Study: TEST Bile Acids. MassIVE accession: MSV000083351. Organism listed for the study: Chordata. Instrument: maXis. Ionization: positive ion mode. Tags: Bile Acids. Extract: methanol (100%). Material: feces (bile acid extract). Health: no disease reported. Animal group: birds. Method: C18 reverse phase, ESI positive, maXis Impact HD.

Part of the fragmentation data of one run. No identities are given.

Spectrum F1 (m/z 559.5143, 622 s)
150.104/6;
170.032/6;
475.936/5;
557.481/7;
559.521/100

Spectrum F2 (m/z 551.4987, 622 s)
115.967/4;
252.890/4;
533.078/4;
549.334/3;
549.485/8;
551.498/100

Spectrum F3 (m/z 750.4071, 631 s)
133.972/2;
229.063/1;
459.223/1;
693.345/3;
695.360/3;
709.381/100;
710.383/43;
711.382/39;
712.376/15;
713.387/2;
714.375/1

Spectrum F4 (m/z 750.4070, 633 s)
693.350/3;
709.381/100;
710.383/42;
711.380/48;
712.382/15;
713.388/2;
750.410/3

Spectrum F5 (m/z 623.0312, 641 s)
331.953/16;
333.952/10;
351.963/8;
393.971/27;
413.976/17;
415.972/11;
455.981/15;
457.982/8;
475.994/27;
477.990/41;
540.006/100;
541.010/13;
558.016/34;
623.034/66

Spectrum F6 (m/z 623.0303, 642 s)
204.973/9;
290.926/9;
331.950/16;
351.961/14;
393.972/19;
413.979/22;
415.971/15;
455.987/19;
475.994/27;
477.990/45;
540.007/95;
541.005/14;
558.019/30;
623.030/100

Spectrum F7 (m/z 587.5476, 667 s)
136.969/4;
175.005/6;
239.040/5;
487.383/4;
585.589/4;
587.547/100

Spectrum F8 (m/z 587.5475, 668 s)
109.107/7;
133.972/9;
169.191/6;
244.072/6;
278.964/6;
358.201/5;
411.248/6;
425.119/5;
585.527/6;
587.550/100

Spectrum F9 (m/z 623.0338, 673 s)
287.947/11;
289.939/14;
331.949/14;
351.951/11;
393.971/20;
413.979/15;
415.973/13;
455.987/26;
475.992/26;
477.984/26;
540.002/100;
541.011/16;
558.012/31;
623.033/89

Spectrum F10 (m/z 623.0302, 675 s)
331.955/14;
373.964/9;
391.973/9;
393.968/21;
413.977/18;
415.971/21;
455.990/17;
457.993/9;
475.996/16;
477.995/40;
540.006/81;
558.018/33;
559.017/9;
623.032/100

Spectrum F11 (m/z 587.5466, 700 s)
115.966/6;
163.005/5;
249.056/4;
250.958/4;
257.048/6;
259.096/4;
279.138/4;
295.091/6;
586.037/4;
587.546/100

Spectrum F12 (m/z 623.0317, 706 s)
291.938/10;
331.950/24;
353.956/11;
393.969/13;
413.976/29;
415.975/15;
455.990/12;
475.990/22;
477.987/47;
540.006/86;
541.003/9;
558.020/33;
621.421/16;
623.032/100

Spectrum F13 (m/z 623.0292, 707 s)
125.992/15;
289.941/14;
349.963/18;
351.963/15;
393.978/23;
413.986/21;
415.970/18;
455.984/17;
475.995/28;
477.990/45;
540.006/95;
558.010/38;
621.422/13;
623.034/100

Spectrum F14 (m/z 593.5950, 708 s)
162.025/5;
280.993/4;
283.288/5;
309.331/24;
310.310/100;
311.315/23;
312.323/7;
327.339/15;
590.423/4

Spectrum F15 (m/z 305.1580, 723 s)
199.991/3;
212.234/6;
303.136/6;
305.156/100

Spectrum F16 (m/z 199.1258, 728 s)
105.073/3;
123.036/7;
139.031/4;
140.033/4;
146.083/4;
153.047/11;
153.092/5;
155.979/3;
156.176/3;
169.079/22;
170.104/4;
181.116/100;
182.121/7;
183.113/5

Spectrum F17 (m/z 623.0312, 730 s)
331.952/10;
351.961/7;
353.951/7;
393.967/15;
413.976/15;
415.972/15;
455.988/26;
475.995/20;
477.986/36;
540.005/89;
541.009/10;
558.015/40;
559.019/7;
623.029/100

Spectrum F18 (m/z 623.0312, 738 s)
291.937/5;
331.952/11;
351.960/6;
393.971/19;
413.976/14;
415.974/11;
455.985/18;
457.982/5;
475.995/21;
477.990/35;
540.005/93;
541.010/13;
558.016/37;
623.033/100

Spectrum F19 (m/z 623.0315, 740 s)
289.941/6;
331.952/8;
351.957/8;
393.971/18;
413.976/11;
415.972/15;
455.987/20;
457.984/6;
475.995/20;
477.988/34;
540.007/92;
541.007/10;
558.016/32;
623.033/100

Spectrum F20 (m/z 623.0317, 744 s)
289.943/5;
331.952/10;
351.958/7;
393.971/18;
413.976/10;
415.973/12;
455.987/17;
457.986/5;
475.994/20;
477.990/42;
540.007/94;
541.011/9;
558.017/31;
623.031/100

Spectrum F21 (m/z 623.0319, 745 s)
289.943/6;
331.952/8;
351.961/10;
393.971/20;
413.976/14;
415.971/12;
455.987/21;
457.984/8;
475.993/21;
477.989/35;
540.006/92;
541.008/12;
558.017/31;
623.031/100

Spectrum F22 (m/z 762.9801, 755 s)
477.988/13;
540.005/24;
564.032/15;
602.024/67;
622.035/10;
675.969/9;
677.962/100;
678.965/20;
693.948/12;
695.977/96;
696.987/12;
705.982/10;
721.952/47;
739.964/58

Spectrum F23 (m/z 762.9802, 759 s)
250.938/15;
540.007/27;
602.023/52;
603.034/12;
622.021/13;
677.962/100;
693.966/15;
695.975/95;
696.977/21;
701.954/16;
705.974/18;
721.955/41;
739.961/53;
740.993/13

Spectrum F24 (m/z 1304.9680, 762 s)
248.895/4;
266.917/8;
622.029/22;
683.943/12;
684.952/3;
701.962/100;
702.961/14;
703.962/40;
704.959/6;
705.983/4;
711.957/6;
724.973/5;
739.964/4;
818.116/3

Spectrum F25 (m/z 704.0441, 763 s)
210.918/6;
248.900/5;
278.895/6;
540.015/6;
553.944/6;
600.229/5;
602.024/19;
603.020/5;
617.341/5;
617.651/7;
622.032/14;
644.016/100;
645.020/10;
677.983/5

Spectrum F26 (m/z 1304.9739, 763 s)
367.943/5;
622.026/16;
623.028/5;
683.943/18;
685.964/5;
686.943/5;
701.961/100;
702.961/15;
703.958/48;
704.954/10;
705.982/7;
711.955/9;
724.970/6;
1304.966/29

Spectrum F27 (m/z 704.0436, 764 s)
250.927/4;
266.908/5;
300.913/3;
540.014/4;
552.657/4;
562.024/4;
579.792/4;
602.027/12;
619.993/4;
622.027/16;
628.659/4;
644.008/100;
645.016/9;
650.191/4

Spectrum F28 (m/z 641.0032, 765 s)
97.067/7;
279.941/7;
366.806/7;
477.995/8;
521.027/11;
529.652/7;
562.209/9;
578.345/8;
602.022/100;
603.011/15;
611.669/8;
622.031/12;
630.997/8;
640.999/12

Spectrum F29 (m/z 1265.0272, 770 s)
571.644/3;
622.025/28;
623.023/3;
644.011/100;
645.014/14;
646.024/8;
922.008/4;
1048.590/3

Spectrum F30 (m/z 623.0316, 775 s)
289.942/6;
331.954/11;
351.960/7;
393.971/21;
413.977/13;
415.972/13;
455.988/17;
457.982/5;
475.994/23;
477.990/39;
540.006/92;
541.009/10;
558.018/31;
623.032/100

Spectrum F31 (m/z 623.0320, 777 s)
289.944/5;
331.954/10;
351.959/8;
393.971/19;
413.977/14;
415.973/13;
455.987/19;
457.983/7;
475.994/21;
477.989/37;
540.006/99;
541.009/10;
558.017/34;
623.031/100

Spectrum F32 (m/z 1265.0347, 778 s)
598.722/3;
622.032/16;
623.031/5;
644.009/100;
645.009/11;
646.020/4;
784.511/3;
1045.539/3

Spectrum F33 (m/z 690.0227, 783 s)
415.975/13;
455.988/13;
457.981/11;
477.993/20;
499.996/11;
520.007/30;
540.005/86;
582.024/35;
602.027/100;
603.014/21;
622.026/31;
638.989/18;
649.995/14;
675.959/13

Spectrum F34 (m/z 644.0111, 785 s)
208.966/6;
282.840/5;
455.988/11;
541.980/7;
582.008/6;
602.020/36;
603.028/13;
623.041/9;
644.011/100

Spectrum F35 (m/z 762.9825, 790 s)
477.994/12;
540.007/28;
602.019/41;
622.044/17;
655.964/11;
677.963/76;
678.961/21;
693.967/16;
695.972/100;
711.968/15;
721.951/47;
722.959/13;
739.964/54;
740.970/19

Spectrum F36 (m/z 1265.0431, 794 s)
210.963/4;
574.655/3;
622.022/13;
644.010/100;
645.016/17;
800.573/4;
850.155/3;
922.068/3

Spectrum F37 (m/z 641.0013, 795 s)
517.981/8;
539.999/11;
541.140/8;
602.022/100;
603.026/8

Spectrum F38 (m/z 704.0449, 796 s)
157.020/4;
310.988/4;
464.050/4;
582.025/6;
602.023/17;
622.040/4;
644.010/100;
645.014/13;
646.025/5;
677.984/4;
685.973/6

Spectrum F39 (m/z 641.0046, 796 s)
380.834/12;
571.203/12;
602.020/100;
617.994/19;
622.028/18;
630.997/18

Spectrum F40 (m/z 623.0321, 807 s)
289.943/7;
331.953/11;
351.958/7;
393.970/21;
413.977/13;
415.973/11;
455.987/20;
457.983/6;
475.993/21;
477.990/38;
540.006/95;
541.009/11;
558.017/30;
623.032/100

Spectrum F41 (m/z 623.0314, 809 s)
289.943/7;
329.958/5;
331.954/13;
351.959/7;
393.971/20;
413.976/15;
415.972/14;
455.988/21;
475.994/20;
477.990/39;
540.006/94;
541.009/12;
558.017/30;
623.032/100

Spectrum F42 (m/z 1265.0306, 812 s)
556.912/4;
622.036/10;
644.010/100;
645.012/17;
772.781/5;
799.184/4;
869.910/8

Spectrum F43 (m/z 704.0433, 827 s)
442.291/5;
518.012/6;
582.007/9;
582.044/5;
602.016/20;
644.012/100;
645.008/26;
685.985/11;
686.983/5

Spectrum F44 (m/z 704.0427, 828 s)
457.854/5;
568.418/6;
582.042/5;
602.030/32;
603.045/5;
644.012/100;
645.013/25;
685.986/6

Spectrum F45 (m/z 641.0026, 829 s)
477.984/9;
518.011/11;
541.017/10;
582.015/13;
602.024/100;
603.023/30;
631.010/13;
640.995/10

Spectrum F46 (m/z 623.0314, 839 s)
289.942/6;
331.953/13;
351.960/8;
393.970/24;
413.976/14;
415.973/14;
455.986/18;
457.983/6;
475.993/20;
477.989/40;
540.006/99;
541.009/11;
558.016/35;
623.031/100

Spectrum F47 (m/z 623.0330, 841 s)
289.945/7;
331.956/12;
351.961/7;
393.971/23;
413.978/13;
415.973/11;
455.989/18;
457.985/6;
475.995/22;
477.991/37;
540.007/96;
541.011/12;
558.018/34;
623.033/100
